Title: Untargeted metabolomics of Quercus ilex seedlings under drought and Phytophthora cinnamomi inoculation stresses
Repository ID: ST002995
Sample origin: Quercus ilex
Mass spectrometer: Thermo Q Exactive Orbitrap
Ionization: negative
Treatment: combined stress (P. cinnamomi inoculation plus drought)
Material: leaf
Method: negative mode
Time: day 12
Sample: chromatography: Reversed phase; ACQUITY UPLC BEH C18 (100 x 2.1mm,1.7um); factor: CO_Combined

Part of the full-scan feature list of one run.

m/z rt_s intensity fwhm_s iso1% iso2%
343.140 371 3.8e6 3 18 -
473.167 371 2.3e6 3 - -
563.234 371 1.1e6 5 - -
489.067 371 1.0e6 3 23 -
361.165 371 8.6e5 3 - -
587.234 371 7.8e5 3 - -
405.168 372 7.1e6 3 21 28
467.169 372 6.7e6 3 23 4
505.099 372 5.6e6 3 29 5
537.198 372 2.2e6 3 32 -
432.186 372 1.5e6 3 21 -
242.943 372 1.5e6 26 - -
289.111 372 8.4e5 3 - -
501.143 372 2.3e6 3 34 -
487.128 372 9.6e5 3 - -
473.203 372 3.0e6 3 23 -
507.187 372 8.4e5 3 - -
130.944 372 6.0e6 3 - -
110.976 372 2.9e6 12 - -
112.982 372 2.6e6 9 - -
461.203 372 2.5e6 4 23 -
541.186 372 1.8e6 3 31 21
271.116 372 1.1e6 3 - -
507.208 373 3.2e6 3 24 -
603.185 373 2.9e6 3 35 13
547.201 373 2.7e6 9 - -
808.592 373 8.5e5 2 48 -
637.159 373 7.8e5 3 45 -
585.218 373 2.7e6 3 33 -
571.165 373 1.4e6 3 25 -
517.155 373 1.1e6 3 31 -
449.166 373 1.6e6 3 21 -
495.172 373 9.3e5 2 - -
499.239 373 7.7e5 3 - -
515.080 374 4.0e6 3 24 6
561.086 374 3.2e6 3 27 -
545.070 374 2.1e6 3 21 -
533.187 374 2.0e6 3 26 -
601.213 374 1.8e6 3 36 -
499.183 374 9.9e5 5 24 -
405.178 374 9.3e5 3 27 43
613.119 374 3.8e6 3 36 11
485.128 374 2.9e6 3 20 -
501.197 374 1.5e6 7 - -
561.217 374 1.3e6 5 33 -
895.194 374 9.0e5 2 44 -
629.245 374 9.0e5 3 34 -
371.134 374 8.1e5 3 - -
493.229 374 7.3e6 3 26 6
607.201 374 4.1e6 3 31 9
857.302 374 1.4e6 5 50 19
241.108 374 1.0e6 3 - -
493.208 375 1.9e6 3 30 -
503.214 375 9.9e5 3 22 -
191.035 375 4.0e6 3 10 -
599.211 375 2.4e6 3 28 -
529.229 375 1.8e6 3 25 -
501.234 375 1.7e6 3 28 -
633.184 375 1.3e6 4 48 25
583.202 375 8.8e5 3 35 -
393.177 376 1.9e6 3 19 -
625.120 376 8.7e5 3 39 -
597.182 376 3.8e6 3 29 6
583.109 376 3.1e6 3 29 8
503.141 376 2.9e6 3 28 -
665.170 376 2.4e6 3 28 -
145.087 376 2.0e6 5 7 -
461.164 376 1.8e6 4 22 -
533.223 376 1.1e6 3 29 -
475.219 376 8.1e5 3 26 -
743.234 376 1.7e6 3 51 17
605.243 376 1.5e6 3 25 -
515.176 376 8.8e5 3 27 -
415.159 377 9.0e5 3 - -
519.187 377 2.4e6 4 32 -
497.167 377 7.1e6 4 26 4
645.276 377 1.2e6 3 30 -
511.239 378 3.0e6 4 28 -
579.227 378 1.2e6 3 33 -
433.169 378 1.0e6 3 - -
431.156 378 9.7e5 3 19 -
315.145 378 9.4e5 5 - -
609.055 378 7.9e5 3 37 -
553.229 378 7.7e5 3 29 -
591.097 378 5.8e6 3 27 6
365.181 378 1.6e6 6 - -
621.107 378 1.5e6 3 26 -
575.080 378 1.4e6 3 17 -
509.166 378 1.2e6 3 31 -
623.194 378 1.1e6 3 36 -
955.215 378 1.0e6 3 48 -
775.282 378 9.3e5 3 49 -
459.130 378 8.4e5 3 - -
985.225 378 7.8e5 2 51 -
545.091 378 2.8e6 3 24 -
204.946 378 1.3e6 3 - -
461.203 378 5.8e6 3 24 -
429.176 378 2.8e6 4 21 -
575.102 378 8.4e5 3 34 -
417.083 379 5.4e6 3 23 4
575.271 379 2.1e6 3 31 -
287.150 379 1.4e6 3 19 -
491.083 379 1.3e6 3 23 -
643.258 379 9.3e5 3 30 -
512.203 379 9.1e5 3 27 -
599.234 379 8.1e5 5 30 63
229.108 379 3.5e6 3 14 -
555.224 379 1.7e6 3 - -
631.222 379 1.3e6 3 26 -
439.291 379 1.2e6 6 - -
405.177 379 8.4e5 3 21 -
517.228 379 2.3e6 3 28 -
563.234 379 2.3e6 3 29 42
212.911 380 1.3e6 65 - -
249.080 380 1.0e6 3 - -
557.239 380 4.4e6 3 37 9
685.232 380 1.2e6 3 35 -
617.245 380 5.7e6 3 28 7
787.173 380 4.1e6 3 43 13
263.129 380 2.4e6 3 16 -
509.185 380 1.0e6 3 29 -
441.198 381 2.6e6 3 22 -
745.272 381 1.3e6 3 51 -
595.201 381 1.2e6 5 34 -
571.240 381 9.3e5 3 37 -
130.944 381 6.2e6 6 - -
481.208 381 2.7e6 3 29 -
527.213 381 2.3e6 4 26 -
585.218 381 1.4e6 3 30 -
423.296 381 1.2e6 4 27 -
432.186 381 1.0e6 3 20 -
467.169 381 3.3e6 3 22 -
551.271 381 1.6e6 4 29 -
405.168 382 2.7e6 3 24 35
501.144 382 1.4e6 3 41 -
461.145 382 8.3e5 3 - -
112.982 382 3.3e6 12 - -
537.327 382 8.0e5 3 30 -
659.235 382 1.9e6 3 38 10
583.333 382 1.4e6 3 33 -
78.959 383 2.5e6 19 - -
263.090 383 1.4e6 3 18 -
232.944 383 1.3e6 26 - -
537.198 383 8.8e5 3 31 -
254.926 383 8.6e5 6 - -
339.085 383 7.8e5 3 - -
517.192 383 1.7e6 3 32 -
197.118 383 1.2e6 3 - -
571.218 383 8.5e5 3 38 -
553.229 383 8.4e5 3 34 -
110.976 383 4.2e6 2 - -
384.935 383 3.2e6 5 9 -
395.192 383 2.2e6 4 17 -
511.181 383 1.7e6 3 30 -
316.948 383 8.1e5 6 - -
328.025 384 4.1e6 3 16 -
633.255 384 2.0e6 3 34 17
533.223 384 1.9e6 3 30 -
152.978 384 1.6e6 16 - -
805.292 384 1.5e6 3 46 -
529.060 384 1.5e6 3 22 -
463.180 384 1.2e6 4 21 -
197.963 384 1.1e6 7 - -
451.182 384 1.1e6 3 31 -
377.161 384 1.0e6 2 30 -
567.266 384 9.5e5 3 37 -
115.921 384 2.6e6 23 - -
131.944 384 8.1e5 14 - -
130.944 384 6.9e6 5 - -
226.978 384 4.5e6 120 - -
101.934 384 1.7e6 22 - -
481.229 384 1.7e6 5 28 -
283.028 384 1.4e6 3 - -
501.161 384 1.3e6 3 26 -
229.108 384 1.2e6 3 - -
251.090 384 3.7e6 3 14 -
527.234 384 2.7e6 3 29 -
383.132 384 2.7e6 3 19 -
512.203 384 2.3e6 4 - -
599.234 384 1.6e6 3 33 -
319.077 384 1.2e6 3 - -
585.349 384 9.7e5 5 31 -
365.146 384 8.2e5 3 - -
451.161 384 7.9e5 3 - -
541.229 385 3.4e6 3 25 -
577.207 385 3.0e6 3 35 35
511.240 385 1.3e6 3 - -
451.140 385 1.1e6 3 29 -
559.218 385 9.8e5 3 33 -
604.224 385 9.5e5 3 27 -
725.339 385 7.7e5 2 45 -
509.223 385 5.3e6 5 23 -
639.206 385 3.0e6 3 28 -
429.138 385 1.7e6 3 20 -
413.122 385 1.6e6 3 17 -
673.181 385 1.2e6 3 39 -
857.381 385 8.8e5 2 42 -
623.195 385 7.8e5 3 26 -
110.976 385 3.4e6 1 - -
387.145 385 1.7e6 3 20 -
